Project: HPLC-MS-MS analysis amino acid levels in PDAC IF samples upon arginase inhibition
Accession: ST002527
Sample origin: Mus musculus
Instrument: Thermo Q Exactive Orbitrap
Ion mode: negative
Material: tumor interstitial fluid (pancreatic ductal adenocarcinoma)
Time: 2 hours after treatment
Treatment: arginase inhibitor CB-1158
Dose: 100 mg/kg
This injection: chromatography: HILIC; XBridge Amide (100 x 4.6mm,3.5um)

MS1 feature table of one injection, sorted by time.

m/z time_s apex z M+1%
297.0776 519 9.4e4 - -
119.0480 519 9.1e4 - -
195.0603 519 8.8e4 - -
259.0910 519 8.0e4 - -
192.1040 519 7.8e4 - -
156.0051 519 6.1e4 - -
175.0014 519 5.9e4 - -
165.0751 519 4.7e4 - -
269.1122 519 4.6e4 - -
176.0095 519 4.0e4 - -
280.0755 519 3.9e4 - -
195.1261 519 2.7e4 - -
375.1543 520 5.7e5 1 17
200.0539 520 2.0e5 - -
131.0462 520 1.7e5 - -
134.8947 520 1.7e5 - -
216.0279 520 1.3e5 - -
345.1436 520 9.7e4 - -
88.6345 520 9.5e4 - -
89.4168 520 8.9e4 - -
152.0024 520 6.8e4 - -
138.9707 520 6.7e4 - -
185.0820 520 4.0e4 - -
311.0930 520 4.0e4 - -
87.6569 520 3.2e4 - -
170.0526 522 7.8e5 - -
380.1647 522 4.6e5 - -
294.0693 522 4.1e5 1 11
164.0388 522 4.1e5 - -
160.0252 522 2.5e5 - -
346.1276 522 2.4e5 - -
118.0466 522 1.8e5 - -
89.0152 522 1.8e5 - -
123.0567 522 1.7e5 - -
166.0146 522 1.6e5 - -
89.0350 522 1.5e5 - -
122.0248 522 1.2e5 - -
133.7309 522 1.0e5 - -
189.0881 522 7.7e4 - -
165.0359 522 4.9e4 - -
390.2946 522 4.0e4 - -
102.0560 523 7.3e5 - -
306.0766 523 6.7e5 1 11
146.0380 523 2.3e5 - -
414.0940 523 1.8e5 - -
398.1203 523 1.8e5 - -
373.1499 523 1.5e5 - -
132.3024 523 9.2e4 - -
299.1013 523 8.5e4 - -
319.0911 523 5.1e4 - -
168.0429 523 5.0e4 - -
159.1027 523 4.2e4 - -
79.0312 523 3.9e4 - -
146.0390 524 4.8e5 - -
133.0030 524 1.6e5 - -
441.1051 524 9.4e4 - -
146.0332 524 7.9e4 - -
133.0003 524 7.4e4 - -
197.0931 524 3.4e4 - -
324.0939 526 6.2e5 1 9
132.9583 526 4.6e5 - -
409.1631 526 3.3e5 - -
132.9739 526 3.3e5 - -
331.1278 526 3.2e5 - -
145.9997 526 2.2e5 - -
173.0170 526 2.2e5 - -
133.0311 526 1.7e5 - -
293.0758 526 1.2e5 - -
156.0278 526 1.2e5 - -
82.0302 526 8.9e4 - -
75.0219 526 8.5e4 - -
173.0710 526 6.5e4 - -
128.0529 526 6.2e4 - -
172.9247 526 5.9e4 - -
132.6988 526 4.3e4 - -
147.0431 527 5.3e5 - -
133.0211 527 4.8e5 - -
168.0279 527 4.0e5 - -
402.1652 527 3.7e5 - -
228.0490 527 3.1e5 - -
217.0298 527 3.0e5 - -
89.0476 527 2.3e5 - -
89.0457 527 2.1e5 - -
107.0664 527 2.0e5 - -
173.0013 527 1.4e5 - -
222.0983 527 1.0e5 - -
337.0584 527 7.7e4 - -
204.0046 527 7.5e4 - -
274.0252 527 6.2e4 - -
145.2279 527 6.1e4 - -
390.1176 527 5.5e4 - -
88.0124 527 4.1e4 - -
134.0492 529 5.0e5 - -
315.0811 529 3.7e5 - -
275.0215 529 2.2e5 - -
308.9922 529 1.6e5 - -
117.0558 529 1.4e5 - -
293.0992 529 1.3e5 - -
244.0139 529 8.5e4 - -
321.0951 529 7.1e4 - -
127.0401 529 6.2e4 - -
129.0324 529 6.0e4 - -
227.2016 529 4.8e4 - -
304.2365 529 3.6e4 - -
86.0251 529 3.1e4 - -
331.0552 530 7.2e5 1 9
151.0564 530 6.1e5 - -
72.9932 530 5.5e5 - -
193.0354 530 5.3e5 - -
89.0015 530 2.0e5 - -
236.9878 530 1.4e5 - -
217.0831 530 1.3e5 - -
314.0972 530 1.2e5 - -
337.0691 530 1.2e5 - -
171.0777 530 9.6e4 - -
267.0720 530 8.1e4 - -
259.0337 530 7.2e4 - -
100.0404 530 5.5e4 - -
234.0627 530 4.6e4 - -
88.9374 530 4.4e4 - -
330.0712 532 4.8e5 - -
244.0229 532 4.6e5 - -
399.0583 532 1.6e5 - -
145.1263 532 1.4e5 - -
219.9785 532 1.4e5 - -
369.0112 532 1.4e5 - -
89.0289 532 1.1e5 - -
128.0890 532 7.2e4 - -
279.0354 532 7.0e4 - -
159.0107 532 7.0e4 - -
353.0373 532 6.5e4 - -
137.0278 532 4.9e4 - -
325.0416 532 4.2e4 - -
184.0018 533 4.9e5 - -
89.0276 533 4.6e5 - -
146.0588 533 3.0e5 - -
317.0396 533 2.9e5 - -
145.0668 533 2.5e5 - -
133.0240 533 2.0e5 - -
132.0244 533 1.5e5 - -
368.0271 533 1.2e5 - -
266.0048 533 9.4e4 - -
190.0156 533 7.2e4 - -
175.0057 533 6.7e4 - -
169.8774 533 6.3e4 - -
135.9711 533 5.1e4 - -
119.0667 533 4.5e4 - -
128.0483 533 4.5e4 - -
203.0827 533 4.1e4 - -
172.0019 535 4.0e5 - -
145.0680 535 3.7e5 - -
227.0649 535 2.7e5 - -
281.9789 535 2.5e5 - -
329.0872 535 2.4e5 - -
136.0374 535 2.3e5 - -
132.0356 535 2.3e5 - -
115.0401 535 2.0e5 - -
291.1312 535 1.7e5 - -
132.0345 535 1.6e5 - -
175.0362 535 1.6e5 - -
145.1090 535 1.5e5 - -
218.9945 535 1.5e5 - -
144.9970 535 1.4e5 - -
110.9853 535 1.4e5 - -
145.0547 535 1.2e5 - -
132.0862 535 7.4e4 - -
144.0456 535 7.3e4 - -
131.9888 535 6.4e4 - -
145.0160 535 5.6e4 - -
220.9914 535 5.2e4 - -
158.9392 535 4.1e4 - -
112.0235 535 4.1e4 - -
125.0357 536 4.6e5 - -
83.0254 536 3.7e5 - -
325.1745 536 3.0e5 - -
114.0197 536 2.5e5 - -
316.0555 536 2.5e5 - -
92.0346 536 2.0e5 - -
325.1254 536 1.8e5 - -
341.0164 536 1.7e5 - -
98.0247 536 1.7e5 - -
354.0115 536 1.5e5 - -
215.0820 536 1.4e5 - -
133.0281 536 1.3e5 - -
398.0743 536 1.2e5 - -
303.0239 536 1.1e5 - -
385.0424 536 1.1e5 - -
142.9986 536 7.8e4 - -
95.0251 536 7.5e4 - -
140.0119 536 7.3e4 - -
308.0341 536 7.3e4 - -
139.0451 536 7.2e4 - -
136.0437 536 6.8e4 - -
205.9629 536 6.3e4 - -
97.0407 536 5.1e4 - -
282.2521 536 4.9e4 - -
119.0306 536 4.9e4 - -
112.9225 536 4.5e4 - -
162.0701 538 7.4e5 - -
312.0258 538 5.0e5 - -
